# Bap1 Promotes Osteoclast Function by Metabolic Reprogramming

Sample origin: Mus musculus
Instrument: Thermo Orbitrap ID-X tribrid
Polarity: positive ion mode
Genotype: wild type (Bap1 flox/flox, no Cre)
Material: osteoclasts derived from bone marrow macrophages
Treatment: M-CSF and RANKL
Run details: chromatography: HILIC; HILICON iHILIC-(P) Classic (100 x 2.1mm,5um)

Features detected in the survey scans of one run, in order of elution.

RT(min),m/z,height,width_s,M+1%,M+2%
6.84,492.241,8.9e4,11,21,-
6.84,124.087,7.5e4,16,-,-
6.84,227.187,4.1e4,18,-,-
6.84,603.310,3.5e4,9,62,-
6.84,374.215,3.4e4,16,-,-
6.84,200.176,2.2e4,16,-,-
6.84,290.146,2.1e4,22,-,-
6.84,749.108,2.0e4,7,-,-
6.84,152.057,1.9e4,16,-,-
6.84,543.812,1.9e4,11,-,-
6.84,477.275,1.8e4,7,-,-
6.84,292.114,1.6e4,9,-,-
6.84,213.046,1.6e4,7,-,-
6.84,414.210,1.3e4,9,-,-
6.84,440.262,1.2e4,13,-,-
6.84,257.150,9.5e3,41,-,-
6.84,99.075,6.6e3,16,-,-
6.87,221.077,4.6e4,9,-,-
6.87,262.103,4.6e4,11,-,-
6.87,363.199,4.3e4,11,-,-
6.87,346.209,3.4e4,13,-,-
6.87,496.239,2.4e4,7,-,-
6.87,414.246,1.9e4,9,-,-
6.87,373.183,1.7e4,11,-,-
6.87,386.707,1.6e4,7,-,-
6.87,220.004,1.6e4,7,-,-
6.87,498.219,1.5e4,7,-,-
6.87,383.218,1.2e4,106,-,-
6.87,244.191,9.9e3,16,-,-
6.87,344.206,8.5e3,7,-,-
6.90,283.045,1.2e5,9,-,-
6.90,335.074,6.7e4,9,-,-
6.90,321.185,5.7e4,9,30,-
6.90,164.008,4.2e4,13,-,-
6.90,274.092,3.9e4,9,-,-
6.90,424.064,2.9e4,7,-,-
6.90,484.767,2.7e4,11,49,-
6.90,428.176,2.7e4,9,-,-
6.90,376.219,2.3e4,22,-,-
6.90,386.240,2.2e4,13,-,-
6.90,380.191,2.2e4,11,-,-
6.90,373.232,2.0e4,7,-,-
6.90,323.514,1.8e4,9,-,-
6.90,749.282,1.8e4,11,-,-
6.90,262.655,1.7e4,7,-,-
6.90,133.063,1.7e4,9,-,-
6.90,172.072,1.7e4,9,-,-
6.90,369.224,1.6e4,13,-,-
6.90,305.027,1.6e4,9,-,-
6.90,487.262,1.4e4,22,-,-
6.90,309.094,1.4e4,20,-,-
6.90,448.215,1.3e4,9,-,-
6.90,98.060,1.2e4,18,-,-
6.90,158.105,1.0e4,7,-,-
6.90,139.050,1.0e4,54,-,-
6.90,407.694,1.0e4,7,-,-
6.90,300.203,9.5e3,15,-,-
6.93,310.835,1.4e5,11,55,-
6.93,123.056,1.2e5,11,9,-
6.93,116.143,6.0e4,44,-,-
6.93,465.749,5.9e4,13,70,-
6.93,756.174,5.3e4,9,-,-
6.93,567.791,4.0e4,7,61,-
6.93,248.088,2.6e4,15,-,-
6.93,397.219,2.4e4,7,-,-
6.93,637.137,2.2e4,9,-,-
6.93,446.236,2.0e4,15,-,-
6.93,287.159,1.8e4,7,-,-
6.93,292.103,1.7e4,7,-,-
6.93,514.273,1.5e4,7,-,-
6.93,463.251,1.2e4,22,-,-
6.93,420.209,1.2e4,9,-,-
6.96,684.683,3.9e4,7,159,-
6.96,462.231,3.5e4,7,-,-
6.96,434.224,2.9e4,11,-,-
6.96,319.667,2.1e4,7,-,-
6.96,493.751,2.1e4,9,-,-
6.96,199.132,1.8e4,15,-,-
6.96,568.974,1.4e4,7,-,-
6.96,678.342,1.4e4,7,-,-
6.96,379.176,1.2e4,15,-,-
6.96,597.331,1.1e4,13,-,-
6.96,262.050,1.0e4,20,-,-
6.99,442.738,8.9e4,11,50,-
6.99,722.360,8.3e4,9,119,-
6.99,465.078,6.7e4,9,-,-
6.99,194.102,6.1e4,15,-,-
6.99,123.080,5.5e4,182,-,-
6.99,268.048,5.4e4,11,-,-
6.99,426.246,5.1e4,9,-,-
6.99,176.092,4.9e4,9,-,-
6.99,381.700,4.8e4,11,27,-
6.99,213.627,3.4e4,9,-,-
6.99,360.199,3.2e4,19,-,-
6.99,469.106,2.8e4,7,-,-
6.99,353.703,2.7e4,9,-,-
6.99,599.278,2.1e4,7,-,-
6.99,652.080,2.1e4,7,-,-
6.99,491.246,2.1e4,9,-,-
6.99,335.192,2.0e4,11,-,-
6.99,125.107,1.6e4,53,-,-
6.99,727.375,1.6e4,7,50,-
6.99,312.178,1.6e4,19,-,-
6.99,178.123,1.4e4,57,-,-
6.99,479.228,1.3e4,9,-,-
6.99,301.151,1.1e4,11,-,-
6.99,537.267,9.5e3,11,-,-
6.99,213.095,9.2e3,26,-,-
6.99,141.113,8.9e3,13,-,-
7.02,346.041,5.3e4,11,-,-
7.02,580.794,3.9e4,9,58,-
7.02,387.532,3.7e4,9,65,-
7.02,472.257,3.2e4,7,-,-
7.02,432.738,1.7e4,9,-,-
7.02,91.054,1.2e4,83,-,-
7.02,518.268,1.1e4,11,-,-
7.02,201.123,1.1e4,13,-,-
7.02,111.080,9.1e3,48,-,-
7.02,168.066,9.0e3,30,-,-
7.02,188.128,7.5e3,26,-,-
7.05,544.322,1.1e5,11,71,-
7.05,333.188,7.1e4,11,-,-
7.05,486.783,6.0e4,9,38,-
7.05,525.937,3.6e4,7,-,-
7.05,662.318,2.8e4,9,-,-
7.05,447.259,2.6e4,8,-,-
7.05,332.193,2.0e4,17,-,-
7.05,877.156,1.5e4,9,-,-
7.05,319.161,1.5e4,9,-,-
7.05,356.521,1.4e4,13,-,-
7.05,491.257,1.3e4,13,-,-
7.05,474.268,1.3e4,21,-,-
7.05,461.247,1.0e4,21,-,-
7.05,143.082,9.1e3,23,-,-
7.05,95.086,7.5e3,9,-,-
7.08,530.299,2.1e5,9,44,-
7.08,392.214,9.2e4,9,16,-
7.08,428.037,7.6e4,9,-,-
7.08,433.240,7.2e4,11,20,-
7.08,605.289,6.2e4,9,29,-
7.08,477.242,4.7e4,11,28,-
7.08,748.298,4.5e4,6,-,-
7.08,272.172,4.2e4,30,-,-
7.08,115.123,2.7e4,37,-,-
7.08,642.644,2.4e4,9,-,-
7.08,877.907,1.4e4,9,-,-
7.08,626.289,1.1e4,9,-,-
7.08,128.082,1.1e4,8,-,-
7.08,169.097,8.6e3,37,-,-
7.11,432.220,1.9e5,9,14,-
7.11,244.166,6.7e4,13,-,-
7.11,552.283,3.7e4,9,52,-
7.11,460.251,3.3e4,9,-,-
7.11,368.525,3.1e4,9,48,-
7.11,303.178,3.0e4,32,-,-
7.11,322.070,2.4e4,8,-,-
7.11,235.913,2.3e4,85,-,-
7.11,429.246,1.7e4,9,-,-
7.11,538.781,1.5e4,13,78,-
7.15,329.193,9.3e4,9,17,-
7.15,275.171,6.6e4,13,-,-
7.15,305.182,6.6e4,13,-,-
7.15,289.162,5.4e4,11,-,-
7.15,517.286,3.6e4,9,-,-
7.15,463.588,3.5e4,8,65,-
7.15,346.209,3.0e4,13,-,-
7.15,191.066,2.6e4,13,-,-
7.15,115.088,6.4e3,19,-,-
7.18,146.980,1.4e5,11,-,-
7.18,717.705,8.3e4,9,142,-
7.18,261.156,6.6e4,9,-,-
7.18,585.746,5.8e4,9,40,-
7.18,430.241,3.5e4,9,-,-
7.18,316.192,2.9e4,8,-,-
7.18,507.759,2.5e4,9,-,-
7.18,539.637,2.1e4,8,54,-
7.18,402.235,2.0e4,11,-,-
7.18,262.140,1.9e4,28,-,-
7.18,663.326,1.7e4,9,-,-
7.18,254.635,1.6e4,8,-,-
7.18,504.285,1.4e4,8,-,-
7.18,206.154,9.3e3,53,-,-
7.18,488.258,8.9e3,11,-,-
7.18,146.118,7.1e3,23,-,-
7.21,604.385,1.1e5,9,32,-
7.21,194.085,4.4e4,92,-,-
7.21,390.210,4.1e4,15,-,-
7.21,420.220,4.0e4,13,-,-
7.21,434.225,3.7e4,11,-,-
7.21,379.730,3.7e4,9,42,-
7.21,522.203,3.5e4,17,-,-
7.21,352.208,3.2e4,13,-,-
7.21,88.076,3.0e4,17,-,-
7.21,431.236,2.7e4,13,-,-
7.21,349.172,1.9e4,8,-,-
7.21,138.066,1.9e4,92,-,-
7.21,612.817,1.9e4,9,-,-
7.21,100.039,9.2e3,22,-,-
7.24,375.199,5.6e4,11,-,-
7.24,438.264,3.9e4,19,55,-
